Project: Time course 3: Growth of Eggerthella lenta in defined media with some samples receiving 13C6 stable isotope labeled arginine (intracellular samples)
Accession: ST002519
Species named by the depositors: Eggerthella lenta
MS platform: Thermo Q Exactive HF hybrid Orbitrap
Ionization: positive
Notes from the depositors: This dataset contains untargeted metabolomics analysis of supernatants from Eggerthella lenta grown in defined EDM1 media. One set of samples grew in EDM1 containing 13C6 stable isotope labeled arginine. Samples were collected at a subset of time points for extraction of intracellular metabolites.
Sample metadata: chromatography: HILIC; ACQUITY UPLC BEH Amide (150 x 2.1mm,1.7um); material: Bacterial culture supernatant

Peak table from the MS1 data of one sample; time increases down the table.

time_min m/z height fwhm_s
7.11 86.0933 7.0e5 4
7.11 208.0141 2.1e5 4
7.11 214.1157 1.6e5 5
7.11 192.0400 9.2e4 5
7.11 439.0334 9.1e4 5
7.11 274.8737 8.2e4 7
7.11 273.0534 7.6e4 4
7.11 61.0399 7.0e4 20
7.11 157.1336 6.5e4 23
7.11 264.8450 5.9e4 9
7.11 201.0093 5.4e4 5
7.12 345.1844 6.3e5 4
7.12 214.1089 3.2e5 8
7.12 214.1458 2.6e5 9
7.12 269.9829 2.4e5 7
7.12 131.6754 2.2e5 2
7.12 156.0425 2.2e5 3
7.12 115.0756 1.7e5 3
7.12 448.2103 1.2e5 2
7.12 139.9149 1.1e5 7
7.12 142.9964 9.4e4 42
7.12 146.0815 7.4e4 13
7.12 447.2029 7.2e4 3
7.12 643.2898 6.6e4 5
7.12 174.1279 6.5e4 6
7.12 357.0722 6.5e4 5
7.12 322.0548 6.4e4 3
7.12 97.9688 6.3e4 19
7.12 317.1160 6.2e4 3
7.12 75.0317 6.2e4 6
7.12 400.0697 5.9e4 5
7.12 643.2629 5.2e4 6
7.12 78.0422 4.5e4 9
7.12 259.9537 4.3e4 3
7.13 132.5296 2.5e5 4
7.13 86.3213 9.3e4 4
7.13 85.8721 8.5e4 4
7.13 233.1219 5.2e4 16
7.14 232.0270 2.5e5 6
7.14 214.9721 1.4e5 17
7.14 213.2125 1.2e5 5
7.14 80.0496 6.0e4 7
7.15 221.0923 5.9e5 3
7.15 97.0761 4.6e5 3
7.15 131.1181 2.8e5 45
7.15 116.0837 1.2e5 2
7.15 98.0713 9.6e4 21
7.15 98.0601 9.5e4 4
7.15 184.1335 5.2e4 16
7.15 217.0980 4.8e4 32
7.15 223.9881 4.8e4 11
7.16 100.1121 2.6e5 31
7.16 84.0809 2.5e5 23
7.16 136.0618 1.5e5 47
7.16 196.1615 1.3e5 35
7.16 122.0966 1.0e5 38
7.16 137.0688 9.3e4 4
7.16 214.0571 7.4e4 6
7.16 125.0711 7.2e4 35
7.16 96.0445 5.4e4 29
7.16 89.0597 4.6e4 22
7.17 163.0537 3.7e5 15
7.17 214.0672 1.8e5 7
7.17 129.1024 9.8e4 23
7.18 73.0761 1.9e5 17
7.18 142.0039 1.3e5 16
7.18 196.1591 1.3e5 35
7.18 152.0475 6.2e4 13
7.18 62.0603 5.3e4 2
7.20 238.0698 4.5e4 3
7.21 215.1047 7.6e4 8
7.21 213.2078 5.1e4 4
7.23 77.0389 4.5e5 5
7.23 146.9805 1.3e5 22
7.23 89.1074 6.2e4 16
7.23 170.0273 4.7e4 29
7.24 72.0809 6.1e5 9
7.24 138.1027 4.0e5 3
7.24 214.0704 2.6e5 5
7.24 214.1122 1.8e5 4
7.24 214.0593 7.3e4 9
7.24 197.1678 6.6e4 13
7.24 214.1240 6.3e4 23
7.24 184.1813 4.6e4 22
7.24 196.1527 4.5e4 19
7.26 101.1074 1.6e5 3
7.26 159.9694 5.9e4 10
7.26 196.1843 5.3e4 8
7.27 214.1361 4.5e4 6
7.28 214.1086 2.3e5 3
7.28 214.0672 1.3e5 5
7.28 74.0942 9.0e4 8
7.28 172.9566 4.3e4 10
7.30 141.9586 3.2e5 23
7.30 182.9853 2.8e5 24
7.30 101.1074 1.7e5 19
7.30 198.1767 1.4e5 6
7.30 214.9718 1.1e5 16
7.30 213.2129 1.0e5 16
7.30 117.1023 1.0e5 33
